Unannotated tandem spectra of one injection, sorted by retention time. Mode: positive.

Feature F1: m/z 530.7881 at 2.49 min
strong (>30%): 530.7902
medium (5-30%): 112.0886 175.1194 185.1247 522.2827 522.7759
weak (<5%): 189.0864 217.1365 244.0836 272.9139 307.1664 315.0179 361.2042 371.1831 404.7072 404.9261 408.2307 489.2437 496.2384 497.0713 498.0461 523.7725

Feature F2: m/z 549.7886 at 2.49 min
strong (>30%): 110.0724 296.1407 324.1397 516.5369 549.7894
medium (5-30%): 181.0052 209.0774 272.0280 278.1456 310.2686 314.9966 327.1302 355.9497 389.0213 395.2215 426.7868 497.2311 504.9451 506.9630 530.0279 541.7800 542.3232

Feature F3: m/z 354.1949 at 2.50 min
strong (>30%): 120.0803 175.1186 210.1245 254.1593 299.1563 321.6716 322.1845 348.1920
medium (5-30%): 113.0882 157.1080 162.1131 167.1124 195.1101 249.1280 254.1259 255.1702 285.1684 305.1562 306.1534 323.1881 332.1688 344.9357

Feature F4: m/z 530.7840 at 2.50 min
strong (>30%): 530.7904
medium (5-30%): 147.0741 157.1038 158.1102 165.0984 175.1180 184.0747 232.9858 375.9484 401.1850 408.2274 416.7484 446.1378 460.9600 474.2551 487.0167 488.8823 501.3042 506.2595 507.2552 522.2823 529.2615

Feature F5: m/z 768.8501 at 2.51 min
strong (>30%): 768.8516
medium (5-30%): 175.1167 187.0708 274.1010 445.2504 446.1526 446.2624 460.1657 645.3347 646.3383 758.4205 759.8379 761.2899
weak (<5%): 256.0930 284.0788 313.1140 412.1522 461.1828 478.1921 574.2838 633.2198 667.8214

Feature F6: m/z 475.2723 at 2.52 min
strong (>30%): 357.7287 413.8987 414.2336
medium (5-30%): 86.1006 112.0881 123.0971 130.0495 157.1311 158.1309 183.1461 185.1216 211.1513 311.1318 319.1246 353.2243 354.6812 358.2243 411.2199 417.9007 455.2722 456.2726 456.4978

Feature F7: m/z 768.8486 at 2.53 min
strong (>30%): 768.8508
medium (5-30%): 102.0545 146.0683 187.0730 204.0999 246.1062 271.1031 313.1098 442.1600 445.2489 460.1592 574.2936 632.2178 632.8003 645.3260 688.2969 691.0175 697.3645 758.4111 759.8614 760.3276 766.0652

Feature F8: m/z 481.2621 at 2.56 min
strong (>30%): 481.2568
medium (5-30%): 86.0951 130.0643 264.1506 303.0076 357.7267 444.0935 460.4420 465.2235 470.0127
weak (<5%): 127.0483 132.0988 244.8718 302.1184 362.9127 393.1848 404.2399 407.9488 438.2328 446.9248 463.1162 479.2417

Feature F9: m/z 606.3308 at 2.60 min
strong (>30%): 606.3317
medium (5-30%): 86.0968 110.0642 159.0892 166.0630 233.1420 234.1215 243.1183 251.1579 252.1500 288.2004 300.1270 444.7258 465.7581 497.8057 503.0637 514.2841 536.9493 537.8239 549.7825 550.2925 585.2596

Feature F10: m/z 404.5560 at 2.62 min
strong (>30%): 86.0963 110.0709 166.0598 175.1164 201.1275 251.1510 288.2059 313.1553 327.1554 401.2869
medium (5-30%): 159.0858 173.1314 223.1549 234.1261 252.1522 271.1827 304.1516 339.6730 348.6767 360.8630 399.2221 402.2852

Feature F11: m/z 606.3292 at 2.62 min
strong (>30%): 606.3316
medium (5-30%): 223.1571 224.1550 233.1360 251.1516 332.9837 336.9183 369.9461 383.1858 417.2032 437.2338 439.1049 439.2345 455.0049 527.5505 534.7690 537.1167 552.5098 553.9558 569.0580 593.3219 602.9990

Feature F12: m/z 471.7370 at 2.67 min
strong (>30%): 86.0953 132.1014
medium (5-30%): 133.1034 169.0716 173.1260 201.1359 245.1873 246.2011 291.1335 296.1493 297.1366 306.1209 324.1431 332.2323 341.1351 349.1492 383.6890 397.1869 397.6903 405.2637 410.8795 471.7371

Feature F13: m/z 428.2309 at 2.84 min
strong (>30%): 428.2341
medium (5-30%): 82.9457 144.0774 152.8857 218.0383 244.0022 253.1397 269.0681 287.8819 384.7390
weak (<5%): 368.9052 372.9595 413.1942

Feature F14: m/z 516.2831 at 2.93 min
strong (>30%): 516.2783
medium (5-30%): 133.0874 177.1094 248.9383 263.1529 269.0016 293.0160 299.1337 303.0806 309.0376 327.2812 356.0993 361.1021 375.1353 375.8489 390.8688 405.0078 439.5164 454.3996 455.8818 513.2742 513.3218

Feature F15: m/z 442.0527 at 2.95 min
strong (>30%): 182.0654 184.0636
medium (5-30%): 80.9448 95.0486 151.0772 151.0937 152.0823 152.1097 183.0659 199.0167 232.0241 241.0406 282.1272 284.9945 285.1273 290.9178 297.1510 329.0983 362.1052 375.0047 414.2026 416.8548

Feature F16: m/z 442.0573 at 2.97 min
strong (>30%): 182.0633
medium (5-30%): 123.0404 149.0682 151.0962 152.1102 163.0821 182.0403 183.0665 184.0521 233.0794 249.0915 275.0041 282.1246 297.1482 301.8145 362.0991 363.1074 370.1405 376.1614 382.8985 415.0827 416.9985

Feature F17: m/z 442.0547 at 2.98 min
strong (>30%): 182.0623
medium (5-30%): 147.0554 151.1003 183.0681 189.1125 223.1100 235.1250 265.1521 282.1190 297.1461 300.1414 309.0108 340.9497 341.9033 362.0960 363.1078 373.2305 377.1337 381.0299 416.9324
weak (<5%): 136.0728 342.9405

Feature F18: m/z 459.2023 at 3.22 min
strong (>30%): 283.1695 284.1769
medium (5-30%): 82.9399 159.0912 195.1133 208.0832 226.1199 226.9552 237.1301 265.1645 274.8832 283.1206 285.1782 318.0702 322.0317 351.0314 398.7878 420.6640 431.0282 441.0273 457.2740 459.2044

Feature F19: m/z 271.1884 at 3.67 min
strong (>30%): 271.1874
medium (5-30%): 123.1153 212.9785 227.9584 230.1104 256.2588
weak (<5%): 219.8735

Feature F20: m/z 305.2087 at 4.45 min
strong (>30%): 305.2075
medium (5-30%): 162.9027 213.2398 225.9789 259.9110 282.9130
weak (<5%): 261.9324

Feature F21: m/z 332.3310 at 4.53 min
strong (>30%): 119.0849 332.3343
medium (5-30%): 117.0688 140.9569 142.9580 203.1491 212.2337 219.1100 306.8506
weak (<5%): 153.0195 181.0827 201.1714 212.2008 229.1237 243.1534 250.9839 261.2216 270.8721 317.2617

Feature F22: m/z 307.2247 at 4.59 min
strong (>30%): 307.2233
medium (5-30%): 149.9069 153.0542 191.0220 218.8743 255.8817 258.8477 273.8909 291.2320 305.2036
weak (<5%): 254.8845

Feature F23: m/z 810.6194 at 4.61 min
strong (>30%): 184.0736
medium (5-30%): 185.0768 741.4985 806.9324 808.2263
weak (<5%): 112.1115 124.1682 124.9994 228.2290 396.7240 434.2038 474.9993 539.2843 558.0098 611.3347 627.5365 632.1094 644.6821 656.7219 683.4125 711.6257 750.0048

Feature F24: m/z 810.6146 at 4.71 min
strong (>30%): 184.0723
medium (5-30%): 810.6029
weak (<5%): 87.0260 124.9970 159.0884 177.1640 185.0757 231.0952 360.7717 416.1948 424.6913 504.9722 511.3620 536.3185 585.3207 624.5952 626.9561 627.6933 704.6334 751.7145 806.6749

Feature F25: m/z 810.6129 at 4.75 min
strong (>30%): 184.0727
weak (<5%): 129.1013 133.9821 184.0260 184.1035 186.0780 315.1902 347.7213 504.3362 593.5840 604.6038 625.0255 642.0969 642.6965 667.2632 721.7062

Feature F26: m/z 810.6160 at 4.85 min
strong (>30%): 184.0727
weak (<5%): 124.9985 146.9784 185.0777 626.5882

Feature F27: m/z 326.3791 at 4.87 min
strong (>30%): 326.3811
medium (5-30%): 81.0671 125.1190 147.0089 147.1169 192.8751 235.9319 238.8758 243.8881 261.8982 262.8933 263.8704 266.2560 279.9193 292.2719 306.2032 307.2633
weak (<5%): 286.9042

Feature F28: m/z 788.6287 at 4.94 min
strong (>30%): 184.0733
medium (5-30%): 788.6174
weak (<5%): 185.0752 786.6186 786.6718

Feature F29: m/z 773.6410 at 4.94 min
strong (>30%): 184.0733
medium (5-30%): 186.0747 348.7236 389.1567 558.3318 699.7636 704.9731 732.5810 773.6436
weak (<5%): 146.9833 147.1196 185.0748 218.0402 292.0793 413.1033 437.7713 532.3832 548.3474 595.2033 671.2009 673.5048 707.1072

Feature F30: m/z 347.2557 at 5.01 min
strong (>30%): 347.2540
medium (5-30%): 82.9419 143.9686 144.9716 167.9707 237.0471 240.8931 262.8907 302.0149 303.2376 304.7423 306.1759 321.9177 330.8111 345.1937
weak (<5%): 299.8809

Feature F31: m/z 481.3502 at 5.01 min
strong (>30%): 339.2526 481.3522
medium (5-30%): 76.0399 123.0823 125.1273 151.1111 173.1167 198.9707 199.1427 221.1501 228.8776 233.1836 265.0368 287.1445 290.2539 291.2399 319.1477 384.7821 385.3062 424.3445 467.7519 479.3268

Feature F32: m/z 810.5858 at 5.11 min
strong (>30%): 184.0733

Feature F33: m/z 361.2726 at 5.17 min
strong (>30%): 361.2699
medium (5-30%): 109.1034 173.0782 301.1287 359.3358
weak (<5%): 227.0277 354.8284

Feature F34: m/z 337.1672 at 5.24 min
strong (>30%): 189.0066 195.0683 197.0074 213.0409 225.0263 241.0560 253.0648 335.0698 335.1505 335.2467
medium (5-30%): 76.0372 83.0825 143.0303 158.9719 185.0473 199.0085 200.9976 204.0234 209.0112 243.0316 252.1144 309.1377

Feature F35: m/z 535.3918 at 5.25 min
strong (>30%): 339.2520 533.3871 535.3972
medium (5-30%): 189.1077 197.0088 253.1305 295.2305 299.2861 305.2227 309.2000 319.2307 340.2574 347.2916 359.3060 379.2839 391.3639 393.1852 455.3799 497.2721 498.2974 506.0010 515.3874

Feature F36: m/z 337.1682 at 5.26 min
strong (>30%): 185.0110 189.0060 201.0053 337.1651
medium (5-30%): 122.1027 145.0149 156.9769 157.9786 170.9958 174.9868 181.0345 184.9837 193.0511 211.0311 225.0989 235.1039 237.0356 241.0725 290.0967 305.2659 305.6947 335.1510

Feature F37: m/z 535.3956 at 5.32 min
strong (>30%): 339.2512 340.2529 503.4152 521.4138 533.3802 535.3965
medium (5-30%): 143.0838 151.1111 172.1374 205.0905 246.0248 257.1956 261.2578 265.2206 295.2658 321.2522 333.2470 361.2755 483.3648 499.3776 519.4119 532.3646

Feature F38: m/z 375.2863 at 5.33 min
strong (>30%): 375.2865
medium (5-30%): 207.1729 211.0717 223.1448 247.9657 308.7751 332.3005 355.1854

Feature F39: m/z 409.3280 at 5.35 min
strong (>30%): 184.0734 409.3299
medium (5-30%): 95.0828 117.9594 157.0001 186.0791 224.1656 264.2628 269.7136 274.1794 285.9864 317.0741 334.9597 345.1226 359.3316 369.9460 373.3242 375.2871 389.3117 393.1917 402.7026 407.2936

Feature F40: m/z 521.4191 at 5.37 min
strong (>30%): 279.2300 467.3910 485.4003 501.3867 503.4143 519.4012 521.4243
medium (5-30%): 105.0709 129.0552 133.1019 191.1914 193.1589 343.2530 379.1751 391.3550 393.3595 406.3740 458.4126 468.3939 502.3890 505.4260 507.4193

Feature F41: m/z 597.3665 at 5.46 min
strong (>30%): 373.1880 391.1975 393.1924
medium (5-30%): 173.0147 189.0026 209.1526 262.0320 279.2294 301.1332 374.1961 391.3559 392.2056 394.1911 414.2219 577.4720 578.5547 595.5486 597.3660
weak (<5%): 370.1964 389.1917 391.3101 457.3812

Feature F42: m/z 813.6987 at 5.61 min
strong (>30%): 184.0730
medium (5-30%): 185.0748 810.6012 811.5980

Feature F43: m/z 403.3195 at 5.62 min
strong (>30%): 184.0704 403.3163
medium (5-30%): 149.0202 149.1316 165.1242 165.1631 174.9872 191.1490 235.1363 262.2494 271.8592 278.0787 347.2956 352.8195 378.2796 384.2433 384.3489 401.4011
weak (<5%): 219.2073

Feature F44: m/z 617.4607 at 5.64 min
strong (>30%): 615.4596
medium (5-30%): 245.2268 281.2489 299.2571 337.2353 339.2496 540.0045 614.4664
weak (<5%): 151.1511 219.2111 230.9267 309.9439 311.9490 331.9538 335.2188 371.0709 389.2002 393.9861 475.9899 477.9860 558.0137 568.3331

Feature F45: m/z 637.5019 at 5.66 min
strong (>30%): 635.4800 637.5002
medium (5-30%): 125.1346 181.1084 189.0071 210.1602 220.0594 281.2475 309.1641 338.1586 339.1568 341.1768 355.2328 356.2490 379.6638 402.2455 418.0641 599.3530 633.4677 634.4675 635.2949 635.6549

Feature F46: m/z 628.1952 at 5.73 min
strong (>30%): 223.0613 299.0699 355.0670 371.1004
medium (5-30%): 167.0536 224.0654 281.0478 283.0641 285.0072 300.0542 302.0623 365.1632 372.1035 373.0999 389.1740 391.2006 415.0318 435.2991 445.1237 447.1159 593.4177 625.3965

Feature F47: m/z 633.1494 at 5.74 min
strong (>30%): 633.1546
medium (5-30%): 185.0042 187.9912 201.0040 213.0269 248.1257 263.1400 297.0817 304.0285 332.1028 337.1573 355.0773 355.1506 357.0691 386.2415 391.2448 431.1034 465.3899 466.6605 532.5925 629.2307 631.4440

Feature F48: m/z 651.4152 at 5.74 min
strong (>30%): 170.9955 391.1996 651.4135
medium (5-30%): 213.0473 253.1122 299.1347 330.1596 337.1554 353.1514 371.1733 373.1837 392.2163 393.1890 395.1834 449.2894 450.2875 487.2299 577.4767 631.3510 647.1101 648.3887 649.3954

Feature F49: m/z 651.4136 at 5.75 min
strong (>30%): 371.1770 391.1940 651.4155
medium (5-30%): 87.0771 167.0345 241.0793 263.0390 299.1421 307.2774 333.2045 353.1582 367.2118 369.1559 373.1824 375.2488 392.1959 393.2059 449.2842 559.4760 648.3417 649.2443 649.4188

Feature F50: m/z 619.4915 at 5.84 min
strong (>30%): 617.4760 619.4915
medium (5-30%): 337.2354 339.2511
weak (<5%): 338.2357 340.2540 539.9995 558.0173 616.4569

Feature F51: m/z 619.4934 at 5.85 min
strong (>30%): 617.4755 619.4916
medium (5-30%): 337.2351 339.2499
weak (<5%): 287.9491 338.2398 340.2502 540.0084 616.4578

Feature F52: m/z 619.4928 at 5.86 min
strong (>30%): 617.4761 619.4908
medium (5-30%): 337.2331 339.2483
weak (<5%): 331.9482 338.2359 340.2512 477.9863 540.0060 616.4630

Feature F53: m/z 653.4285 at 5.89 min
strong (>30%): 373.1870 391.1976 393.1960 651.4112 653.4287
medium (5-30%): 215.0596 230.0389 299.0591 299.2648 335.1482 353.1866 371.1763 372.1794 374.1854 375.1814 389.1927 392.2005 405.3757 484.9900 617.4418 650.6562 651.5049

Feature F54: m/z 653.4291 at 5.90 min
strong (>30%): 373.1849 391.1985 393.1945 653.4274
medium (5-30%): 189.0023 257.0643 297.2380 371.1691 375.1836 376.1889 377.1910 389.1851 392.2028 394.1990 405.3867 621.4470 651.4136
weak (<5%): 145.9232 279.2194 331.1136 370.1884 613.3871

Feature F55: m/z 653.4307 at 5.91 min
strong (>30%): 373.1863 391.1967 393.1949 653.4260
medium (5-30%): 299.2569 371.1740 374.1935 375.1784 389.1828 392.2007 394.2013 395.2001 650.4512 651.4188
weak (<5%): 170.9962 190.0111 227.0533 243.0576 273.0611 299.1143 372.1648 388.2007

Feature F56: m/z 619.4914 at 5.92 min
strong (>30%): 339.2500 619.4908
medium (5-30%): 617.4760
weak (<5%): 337.2337 338.2378 340.2515 341.2573 393.9684 477.9853 540.0012

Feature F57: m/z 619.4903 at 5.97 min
strong (>30%): 619.4908
medium (5-30%): 339.2509 617.4764
weak (<5%): 337.2327 340.2542 477.9812 540.0098

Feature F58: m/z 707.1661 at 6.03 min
strong (>30%): 707.1679
medium (5-30%): 287.0114 361.0139 371.1006 372.0974 373.1039 431.0865 434.0934 448.1209
weak (<5%): 147.1131 175.1465 184.0698 207.9162 226.0345 306.1407 334.7732 355.0760 359.0665 437.1917 447.1094 641.4693 705.6001

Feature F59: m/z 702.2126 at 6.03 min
strong (>30%): 223.0672 297.0819 299.0628 355.0722 359.0272 371.1019 372.0973 373.1040 429.0915 430.0912 445.1260 663.4693
medium (5-30%): 184.0691 224.0693 266.9949 281.0512 298.0775 333.1901 356.0734 359.0688 375.0943 447.1418

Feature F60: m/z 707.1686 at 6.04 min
strong (>30%): 707.1710
medium (5-30%): 357.0667
weak (<5%): 298.0896 299.0546 299.0827 310.7631 336.2556 355.0736 356.0614 358.0628 372.1005 373.0992 374.0920 393.1570 430.0801 431.0849 447.1224 448.1178 449.1231 673.4123 694.5183 704.5839

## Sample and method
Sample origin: Homo sapiens
MS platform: maXis
Title: DrugMetabolism
Accession: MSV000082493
